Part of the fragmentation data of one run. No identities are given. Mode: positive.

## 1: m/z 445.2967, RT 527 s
445.295(100)|442.792(11)|443.286(7)|
442.283(6)

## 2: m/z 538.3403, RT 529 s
538.339(100)|309.279(41)|310.282(12)|
195.086(9)|365.106(7)|536.327(3)|
535.330(3)|265.242(3)|133.088(3)|
437.242(2)

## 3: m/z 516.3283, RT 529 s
516.328(100)|309.279(29)|310.282(10)|
135.117(2)|133.086(2)|513.315(2)|
95.085(2)|121.101(1)|393.207(1)|
149.134(1)

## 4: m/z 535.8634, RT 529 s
309.279(100)|365.103(41)|310.279(36)|
195.086(21)|133.087(17)|283.269(10)|
309.239(10)|533.841(9)

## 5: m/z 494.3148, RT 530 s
494.315(100)|309.279(25)|310.283(9)|
491.307(4)|491.811(3)|365.104(3)|
109.100(2)|133.090(2)|81.070(2)|
144.078(1)

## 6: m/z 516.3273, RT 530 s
516.328(100)|309.278(33)|310.281(13)|
514.300(6)

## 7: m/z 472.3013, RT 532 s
472.301(100)|309.280(41)|469.796(14)|
469.290(10)|161.068(9)|233.072(8)|
310.283(7)|205.095(6)

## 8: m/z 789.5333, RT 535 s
789.534(100)|310.283(4)|309.279(4)|
311.286(1)|184.074(1)

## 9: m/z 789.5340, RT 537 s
789.534(100)|310.283(4)|309.278(4)|
184.075(2)|311.286(1)

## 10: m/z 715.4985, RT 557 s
715.498(100)|365.105(6)|184.072(4)|
323.295(3)|324.298(3)|577.517(3)

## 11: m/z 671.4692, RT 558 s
671.469(100)|365.104(9)|184.075(6)|
366.113(3)

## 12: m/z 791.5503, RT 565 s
791.552(100)|184.074(23)|365.107(4)|
312.299(4)|185.077(4)|311.298(2)|
184.047(1)

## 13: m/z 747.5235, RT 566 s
747.524(100)|312.298(3)|365.106(2)|
184.075(2)|311.295(2)|603.547(1)|
605.552(1)|313.307(1)|744.494(1)

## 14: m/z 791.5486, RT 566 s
184.074(100)|791.545(82)|365.107(13)|
185.076(11)|788.604(6)|789.529(6)|
605.550(5)|312.302(4)

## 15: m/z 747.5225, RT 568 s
747.521(100)|184.073(26)|365.106(10)|
605.553(6)|606.548(4)|745.522(4)|
745.474(4)

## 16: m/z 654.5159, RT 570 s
311.293(100)|312.297(25)|365.107(9)|
133.087(4)

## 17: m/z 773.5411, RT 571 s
773.538(100)|184.074(7)|338.316(3)|
337.313(3)|365.108(3)|339.318(1)|
771.524(1)

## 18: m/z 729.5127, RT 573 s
729.513(100)|337.312(3)|365.108(2)|
338.316(2)|423.311(2)|89.058(1)

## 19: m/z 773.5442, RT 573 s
773.537(100)|184.073(30)|365.102(15)|
185.072(5)

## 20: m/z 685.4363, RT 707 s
685.436(100)|683.440(2)

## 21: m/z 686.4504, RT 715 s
686.445(100)|683.438(6)|475.285(4)|
670.787(4)|684.439(4)

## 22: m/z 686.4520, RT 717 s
686.450(100)|683.427(9)

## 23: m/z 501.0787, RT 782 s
365.105(100)|499.398(62)|366.113(13)|
367.110(4)

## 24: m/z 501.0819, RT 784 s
365.106(100)|499.398(54)|366.107(18)

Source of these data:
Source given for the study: food metagenome
Acquired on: maXis
Run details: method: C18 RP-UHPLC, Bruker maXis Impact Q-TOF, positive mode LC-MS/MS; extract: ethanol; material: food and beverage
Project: Global Foodomics dataset 3500
Tags: food
MassIVE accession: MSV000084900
